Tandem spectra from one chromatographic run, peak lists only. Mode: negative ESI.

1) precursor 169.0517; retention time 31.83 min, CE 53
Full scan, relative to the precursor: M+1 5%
85.0303 (100); 83.7216 (83); 83.0146 (94); 59.3769 (78)

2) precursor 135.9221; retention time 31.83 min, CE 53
114.5867 (6); 70.7628 (5); 61.9884 (100); 55.1794 (5)

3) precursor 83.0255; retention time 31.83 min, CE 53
83.0256 (100); 61.0642 (10); 52.5540 (8)

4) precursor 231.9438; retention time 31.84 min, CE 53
116.0182 (4); 99.9266 (14); 91.9903 (6); 66.8838 (5); 61.9884 (100)

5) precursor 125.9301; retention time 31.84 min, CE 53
125.9304 (100); 92.0190 (25); 91.9918 (59); 65.9986 (33)

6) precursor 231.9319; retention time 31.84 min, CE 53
217.2764 (6); 104.1182 (5); 99.9273 (18); 61.9883 (100); 57.9010 (6)

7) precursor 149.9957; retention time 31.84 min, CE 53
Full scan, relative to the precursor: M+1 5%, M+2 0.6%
122.5752 (89); 91.9922 (92); 86.2854 (71); 85.3812 (100); 82.1787 (82); 56.6563 (67)

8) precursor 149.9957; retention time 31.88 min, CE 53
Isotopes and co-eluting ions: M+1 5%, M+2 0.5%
149.9957 (100); 106.0059 (31); 91.9921 (21); 67.0612 (11)

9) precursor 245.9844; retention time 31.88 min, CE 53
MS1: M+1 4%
61.9883 (100)

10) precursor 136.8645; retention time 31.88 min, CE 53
136.8639 (100); 93.0353 (18); 91.9913 (32); 79.9577 (27); 65.9987 (20)

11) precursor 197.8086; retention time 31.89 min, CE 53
162.8405 (71); 91.9909 (47); 69.0637 (27); 68.9961 (40); 61.9885 (100)

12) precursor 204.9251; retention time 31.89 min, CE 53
91.9918 (15); 79.9579 (10); 79.2098 (7); 61.9883 (100)

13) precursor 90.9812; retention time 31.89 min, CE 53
88.4708 (82); 86.7484 (100); 62.2757 (77); 57.9709 (76); 52.7774 (86)

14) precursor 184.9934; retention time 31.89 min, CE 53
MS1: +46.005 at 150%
181.9296 (15); 91.9925 (36); 68.9958 (100); 64.8997 (14)

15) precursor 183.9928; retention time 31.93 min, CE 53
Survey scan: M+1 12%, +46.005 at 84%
113.9901 (13); 112.9872 (9); 69.9993 (42); 68.9959 (100)

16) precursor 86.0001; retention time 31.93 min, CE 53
86.0002 (100); 66.5340 (4); 62.3379 (5); 57.3022 (5); 50.5028 (4)

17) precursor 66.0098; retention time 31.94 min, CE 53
66.0098 (100); 62.6263 (1); 51.1930 (1)

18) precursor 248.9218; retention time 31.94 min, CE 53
211.9425 (33); 145.0790 (38); 99.9267 (100); 91.9893 (79)

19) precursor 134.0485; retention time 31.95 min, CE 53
134.0491 (100); 107.0379 (35); 90.0108 (28); 61.5375 (24)

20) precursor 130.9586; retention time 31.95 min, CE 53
95.8378 (66); 86.9411 (100); 82.7308 (73); 81.7146 (71); 72.4375 (71); 59.5768 (64); 59.1020 (70); 59.0327 (68); 53.4683 (76)

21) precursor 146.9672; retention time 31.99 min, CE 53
61.9884 (100)

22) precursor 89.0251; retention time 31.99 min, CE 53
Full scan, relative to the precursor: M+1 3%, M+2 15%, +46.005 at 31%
89.0252 (100); 80.5371 (6); 77.9189 (7); 65.3433 (6); 57.2368 (6); 54.0047 (7); 53.3594 (6)

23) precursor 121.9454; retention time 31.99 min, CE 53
61.9884 (100)

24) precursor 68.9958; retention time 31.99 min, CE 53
56.9912 (100)

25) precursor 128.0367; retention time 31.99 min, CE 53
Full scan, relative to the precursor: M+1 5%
128.0367 (100); 91.9925 (25); 91.9875 (15); 64.9211 (11)

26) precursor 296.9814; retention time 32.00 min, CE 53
183.0128 (22); 119.0512 (15); 91.9909 (34); 79.9579 (20); 68.9959 (100)

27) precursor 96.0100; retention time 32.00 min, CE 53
96.0100 (36); 93.0078 (16); 68.0142 (100); 50.0034 (65)

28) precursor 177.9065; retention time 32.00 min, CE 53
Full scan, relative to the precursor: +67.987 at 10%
91.9932 (37); 91.9877 (28); 62.0953 (17); 61.9883 (100)

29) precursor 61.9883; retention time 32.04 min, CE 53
61.9884 (100)

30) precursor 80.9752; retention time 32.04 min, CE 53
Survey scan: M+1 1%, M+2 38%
72.7731 (95); 67.6486 (100); 57.1991 (91)

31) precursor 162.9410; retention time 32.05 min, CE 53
61.9883 (100)

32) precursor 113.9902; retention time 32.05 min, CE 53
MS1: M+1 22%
110.9665 (28); 74.0137 (29); 69.9993 (100); 68.9958 (87)

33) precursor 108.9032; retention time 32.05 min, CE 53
91.9904 (100); 74.0462 (49); 64.8037 (42); 54.6228 (41); 53.1401 (48); 51.8544 (34)

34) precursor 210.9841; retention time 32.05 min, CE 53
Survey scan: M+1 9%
91.9916 (100); 87.1347 (50); 84.5352 (51); 79.9166 (55); 77.6704 (46); 68.8753 (52); 65.5629 (46); 60.5575 (47); 52.3992 (45)

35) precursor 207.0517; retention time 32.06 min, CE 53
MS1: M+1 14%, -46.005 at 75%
113.9725 (20); 97.1286 (18); 91.9913 (36); 61.9884 (100); 59.0134 (17)

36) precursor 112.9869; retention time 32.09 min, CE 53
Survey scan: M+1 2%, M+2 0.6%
68.9958 (100)

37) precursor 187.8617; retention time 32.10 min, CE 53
187.8630 (8); 159.8800 (47); 141.8695 (63); 98.0191 (6); 61.9884 (100)

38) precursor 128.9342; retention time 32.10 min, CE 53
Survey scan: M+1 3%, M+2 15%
84.9439 (100); 77.2917 (11); 56.8096 (10)

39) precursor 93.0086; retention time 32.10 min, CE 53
93.0104 (100); 65.9986 (31); 65.0145 (64); 64.0065 (23)

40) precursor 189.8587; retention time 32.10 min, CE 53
161.8773 (35); 143.8661 (50); 123.0134 (9); 97.8638 (7); 93.0315 (9); 91.9919 (11); 83.0138 (9); 61.9883 (100)

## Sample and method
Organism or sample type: Mus musculus
Mass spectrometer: Thermo Q Exactive Orbitrap
Study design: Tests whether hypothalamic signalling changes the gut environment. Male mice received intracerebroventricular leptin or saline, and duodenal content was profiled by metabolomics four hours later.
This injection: material: duodenum intestinal content; time: 4 h after injection; treatment: vehicle (saline); treatment group: Vehicle; sample source: Intestinal content
Study: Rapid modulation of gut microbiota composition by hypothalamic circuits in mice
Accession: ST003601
